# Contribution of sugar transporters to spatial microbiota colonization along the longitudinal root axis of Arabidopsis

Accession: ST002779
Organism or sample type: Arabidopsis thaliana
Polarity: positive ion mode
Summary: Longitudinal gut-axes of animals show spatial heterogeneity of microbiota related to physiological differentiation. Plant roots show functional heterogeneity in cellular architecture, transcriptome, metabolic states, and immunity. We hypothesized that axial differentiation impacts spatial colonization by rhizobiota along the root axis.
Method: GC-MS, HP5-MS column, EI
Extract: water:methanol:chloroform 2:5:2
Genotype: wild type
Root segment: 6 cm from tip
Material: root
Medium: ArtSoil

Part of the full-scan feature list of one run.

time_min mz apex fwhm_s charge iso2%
22.48 133.014 7.6e3 4 - -
22.49 327.017 8.9e3 18 - -
22.50 156.002 3.1e3 23 - -
22.51 361.157 6.9e3 2 1 20
22.51 133.011 7.6e3 6 - -
22.51 129.062 6.0e3 3 - -
22.51 228.100 4.1e3 2 - -
22.51 218.094 3.3e3 4 - -
22.51 255.009 3.2e3 3 - -
22.52 217.087 1.3e4 3 - -
22.54 119.081 4.7e3 2 - -
22.57 328.018 3.2e3 5 - -
22.58 343.023 3.9e3 24 - -
22.58 118.996 3.1e3 12 - -
22.59 192.990 4.2e3 16 - -
22.63 129.061 8.4e3 3 - -
22.63 361.156 2.3e4 2 1 16
22.63 130.061 1.7e4 2 - -
22.63 155.056 1.6e4 2 - -
22.63 156.062 9.8e3 2 - -
22.63 169.063 6.8e3 3 1 13
22.63 204.093 6.8e3 14 - -
22.63 243.113 5.3e3 2 - -
22.63 103.053 4.4e3 3 1 -
22.63 157.064 4.1e3 2 - -
22.63 131.060 3.9e3 1 - -
22.63 128.046 3.6e3 2 - -
22.63 217.088 2.2e4 4 - -
22.63 327.016 9.0e3 11 1 -
22.63 218.098 5.9e3 2 - -
22.63 319.146 3.4e3 3 1 18
22.64 133.014 7.9e3 5 - -
22.64 191.084 6.0e3 4 - -
22.64 271.107 4.8e3 3 1 -
22.64 117.033 4.0e3 3 - -
22.64 189.069 3.8e3 3 1 -
22.64 329.021 2.9e3 6 - -
22.65 176.981 3.7e3 164 - -
22.67 131.033 6.0e3 8 - -
22.69 192.987 4.3e3 2 - -
22.71 192.990 4.2e3 3 - -
22.71 117.032 3.4e3 3 - -
22.72 156.002 3.4e3 40 - -
22.72 133.014 7.3e3 3 - -
22.74 328.023 3.4e3 7 - -
22.74 266.998 9.9e3 30 - -
22.74 225.036 3.3e3 21 - -
22.75 503.092 1.4e4 3 - -
22.75 149.050 9.7e3 46 - -
22.75 505.090 5.4e3 3 1 18
22.75 400.977 5.2e3 3 1 -
22.75 192.988 4.4e3 1 - -
22.75 133.040 3.7e3 1 - -
22.75 327.020 9.5e3 2 - -
22.75 295.094 9.4e3 2 1 19
22.75 504.092 7.4e3 2 - -
22.75 415.025 6.8e3 6 1 -
22.75 133.010 6.5e3 2 - -
22.75 265.012 6.2e3 159 - -
22.75 343.015 5.7e3 2 - -
22.75 369.110 5.2e3 2 1 21
22.76 255.010 3.4e3 20 - -
22.76 217.084 9.4e3 7 - -
22.76 403.024 3.1e3 5 1 -
22.79 69.068 5.5e3 2 - -
22.79 380.331 3.4e3 2 1 -
22.79 129.066 5.1e3 7 - -
22.79 192.992 3.8e3 7 - -
22.80 328.023 3.1e3 6 - -
22.83 329.023 3.1e3 33 - -
22.85 255.011 3.3e3 2 - -
22.86 217.082 8.5e3 1 - -
22.87 346.076 3.1e3 30 - -
22.87 470.379 4.3e3 2 1 12
22.90 343.024 3.8e3 4 - -
22.92 297.123 5.5e3 2 1 -
22.92 225.036 2.9e3 8 - -
22.94 328.023 3.1e3 2 - -
22.96 118.995 3.2e3 20 - -
22.99 482.379 1.7e4 2 1 12
22.99 217.083 8.5e3 9 - -
23.01 192.990 4.5e3 15 - -
23.02 217.080 8.0e3 4 - -
23.03 343.023 3.5e3 8 - -
23.05 342.010 5.1e3 2 - -
23.07 118.995 3.5e3 8 - -
23.08 225.036 3.1e3 3 - -
23.09 328.015 3.1e3 3 - -
23.11 343.019 3.6e3 2 - -
23.13 328.021 3.2e3 7 - -
23.15 403.029 3.0e3 14 - -
23.15 85.099 3.1e3 2 - -
23.16 143.081 7.6e3 2 - -
23.16 261.249 6.7e3 2 1 -
23.16 83.083 4.7e3 3 - -
23.16 203.172 4.6e3 2 1 -
23.16 175.141 3.9e3 2 - -
23.16 111.113 3.4e3 2 - -
23.16 171.111 3.2e3 2 - -
23.16 472.394 2.6e4 2 1 10
